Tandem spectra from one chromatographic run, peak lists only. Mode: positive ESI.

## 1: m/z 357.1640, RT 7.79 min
91.052/136
106.050/173
121.101/107
142.100/182
149.129/108
163.075/104
175.123/90
177.164/110
184.928/138
201.154/209
226.261/106
236.847/246
236.860/129
241.927/88
262.022/98
265.165/92
317.212/999
318.211/381
319.229/89
331.184/176
344.173/98
350.281/117

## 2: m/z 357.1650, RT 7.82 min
95.057/27
106.050/43
107.974/28
110.104/34
121.105/28
152.112/33
164.931/33
179.107/37
183.117/26
218.852/27
219.099/32
227.145/35
231.149/33
234.911/29
315.186/47
316.941/36
317.209/999
318.213/180
319.216/78
323.210/29
343.026/45
351.140/33

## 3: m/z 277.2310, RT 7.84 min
81.073/116
91.054/74
99.044/78
105.067/88
107.087/96
109.100/66
121.099/82
133.101/132
135.119/216
149.134/126
151.111/85
154.905/147
163.147/111
177.919/218
179.107/83
179.183/67
195.933/999
197.902/80
197.927/380
201.049/180
235.170/986
277.234/77

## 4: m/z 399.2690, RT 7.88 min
55.055/21
57.070/39
83.087/148
84.090/16
98.985/33
101.097/242
125.001/27
143.011/138
199.073/999
200.077/74
201.075/16
225.091/21
243.088/18
243.105/27
283.262/28
296.294/19
299.162/588
300.163/86
301.166/10
357.150/105
358.152/52
359.145/16

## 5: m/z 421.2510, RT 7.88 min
146.982/320
203.047/119
221.056/151
321.144/999
322.146/112
322.161/33
341.162/29
341.178/48

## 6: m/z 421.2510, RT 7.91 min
106.045/26
146.983/376
180.183/38
187.157/48
203.045/102
205.162/28
217.195/28
221.056/113
271.236/35
297.106/56
321.145/999
322.150/115
341.171/81
342.175/59
343.133/35
347.173/35

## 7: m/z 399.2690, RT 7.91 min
83.085/191
101.060/27
101.096/286
111.044/66
129.058/39
143.013/71
149.129/35
199.074/999
200.075/83
241.196/31
243.097/41
283.266/170
296.294/102
299.164/544
300.162/69
310.306/46
319.191/40
357.147/591
358.146/226
358.176/47
359.147/65
361.124/29

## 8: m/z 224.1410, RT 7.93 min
58.065/48
60.080/20
79.056/136
91.052/31
93.070/319
97.102/13
99.970/26
100.113/37
101.951/55
119.049/41
119.981/12
121.065/316
122.061/17
122.070/19
131.083/20
137.957/14
144.903/14
145.064/13
165.056/999
166.060/120
179.127/17
182.961/33

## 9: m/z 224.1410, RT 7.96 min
58.068/17
60.081/41
77.038/19
79.056/67
91.053/28
93.070/393
94.072/33
99.971/49
100.111/26
101.950/67
102.925/14
105.032/19
119.048/42
121.067/205
122.074/20
137.969/24
138.972/28
141.936/25
142.975/15
165.055/999
166.056/94
167.067/15

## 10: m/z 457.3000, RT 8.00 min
71.049/52
83.086/269
101.060/107
111.044/354
129.056/826
130.058/49
141.092/134
147.066/131
147.117/47
193.123/79
211.133/999
212.136/120
229.144/748
230.147/106
311.223/59
321.168/42
329.234/128
339.180/176
340.184/38
357.190/74
421.258/59
439.269/149

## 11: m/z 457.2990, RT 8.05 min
71.049/54
83.086/284
101.059/109
111.044/311
129.056/748
130.060/76
139.039/70
141.092/133
147.066/139
147.117/56
175.111/78
193.123/92
211.132/999
212.137/146
229.144/670
230.148/97
311.223/80
329.231/171
339.181/151
357.191/62
421.257/55
439.268/216

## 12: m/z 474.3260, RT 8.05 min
83.086/114
111.045/56
129.054/208
167.109/45
193.120/44
211.134/320
229.144/335
230.143/33
329.229/117
339.183/126
351.130/999
352.129/131
352.147/50
357.151/82
357.191/127
358.164/38
369.133/77
421.257/51
439.271/147
440.266/80
457.278/651
458.281/296

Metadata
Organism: Camellia sinensis
Study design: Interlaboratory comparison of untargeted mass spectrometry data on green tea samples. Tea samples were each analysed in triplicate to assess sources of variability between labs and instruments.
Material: green tea
Project: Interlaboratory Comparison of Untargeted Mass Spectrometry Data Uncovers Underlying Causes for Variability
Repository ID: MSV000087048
